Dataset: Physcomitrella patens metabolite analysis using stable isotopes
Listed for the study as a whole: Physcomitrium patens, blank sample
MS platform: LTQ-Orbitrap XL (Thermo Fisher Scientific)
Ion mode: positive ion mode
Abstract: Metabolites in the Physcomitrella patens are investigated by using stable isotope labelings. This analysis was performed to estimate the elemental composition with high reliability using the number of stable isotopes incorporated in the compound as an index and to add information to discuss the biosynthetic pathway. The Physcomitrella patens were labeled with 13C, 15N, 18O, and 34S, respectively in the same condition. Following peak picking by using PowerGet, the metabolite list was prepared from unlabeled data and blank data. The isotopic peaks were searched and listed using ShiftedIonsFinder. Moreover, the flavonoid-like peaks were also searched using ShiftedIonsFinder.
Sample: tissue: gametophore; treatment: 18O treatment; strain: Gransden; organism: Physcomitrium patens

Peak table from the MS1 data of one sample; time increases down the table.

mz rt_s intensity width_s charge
635.423 854 3.6e5 12 1
591.250 854 2.6e5 10 -
310.096 854 1.5e5 12 -
429.197 854 1.4e5 10 1
365.128 854 1.4e5 8 -
173.136 855 2.5e5 13 2
100.112 855 1.9e5 8 -
385.172 857 1.6e5 29 1
370.153 858 1.9e5 8 -
312.129 860 2.4e5 9 1
319.223 862 7.8e5 9 2
170.652 862 4.2e5 8 2
323.127 862 3.2e5 8 1
334.228 863 4.4e5 8 2
443.141 863 3.1e5 11 -
608.276 863 1.8e5 13 -
444.142 863 1.8e5 13 1
557.256 864 4.8e5 8 1
311.134 864 4.3e5 8 -
380.228 864 1.4e5 8 1
321.184 864 1.4e5 8 -
625.743 866 5.8e5 16 2
182.141 866 2.5e5 8 -
722.254 866 1.4e5 13 -
635.423 868 5.5e5 8 1
217.155 868 1.3e5 10 -
318.215 869 4.2e5 7 2
325.277 869 3.1e5 5 -
325.312 869 2.9e5 10 -
163.167 869 2.4e5 9 -
188.627 869 2.3e5 9 -
163.175 869 2.3e5 5 -
615.159 869 2.1e5 9 -
163.174 869 2.1e5 7 -
188.619 869 1.9e5 9 -
188.630 869 1.8e5 9 -
188.623 869 1.8e5 9 -
164.657 869 1.8e5 10 -
188.615 869 1.7e5 9 -
188.634 869 1.7e5 9 -
578.200 869 1.7e5 9 -
188.612 869 1.6e5 9 -
163.131 869 1.5e5 9 2
188.638 869 1.5e5 9 -
163.172 869 1.5e5 7 -
325.273 869 1.4e5 9 -
163.179 869 1.4e5 7 -
163.116 869 1.4e5 7 -
188.646 869 1.3e5 9 -
389.156 869 1.3e5 10 -
188.608 869 1.3e5 9 -
188.650 869 1.2e5 9 -
326.294 871 7.6e5 10 -
266.223 871 7.4e5 9 1
443.268 871 6.1e5 7 2
163.656 871 3.0e5 7 -
224.176 871 2.2e5 10 -
198.332 871 2.0e5 9 -
238.228 871 1.7e5 7 -
154.123 871 1.5e5 7 -
575.218 871 1.3e5 9 -
163.155 873 6.4e5 9 2
619.391 873 5.6e5 10 1
368.155 873 2.2e5 7 -
310.199 873 2.1e5 9 -
249.061 873 1.8e5 13 -
325.320 873 1.3e5 9 -
325.324 873 1.2e5 9 -
181.073 875 4.4e5 7 2
361.139 875 3.3e5 8 1
372.165 876 2.4e5 8 1
479.187 876 1.7e5 8 -
339.202 876 1.4e5 13 2
677.397 879 3.7e5 11 1
404.101 879 1.2e5 14 -
214.655 881 1.3e5 10 1
371.200 882 6.7e5 8 2
188.141 882 5.3e5 13 2
741.392 882 2.2e5 10 1
335.207 882 2.1e5 13 2
289.176 882 2.1e5 8 1
375.276 882 1.8e5 13 1
281.113 882 1.2e5 8 -
317.087 882 1.2e5 13 1
323.127 882 1.2e5 10 -
312.155 884 8.1e5 8 1
173.136 884 7.4e5 6 2
314.160 884 4.5e5 8 1
195.146 884 3.7e5 11 2
195.153 884 3.2e5 13 2
279.101 884 2.9e5 8 -
195.144 884 2.8e5 11 2
345.265 884 2.5e5 8 1
195.155 884 2.3e5 11 2
195.154 884 2.1e5 10 2
1126.453 884 2.0e5 14 1
302.186 884 1.4e5 13 1
186.173 884 1.2e5 8 -
286.074 886 3.1e5 8 -
204.629 886 2.4e5 14 -
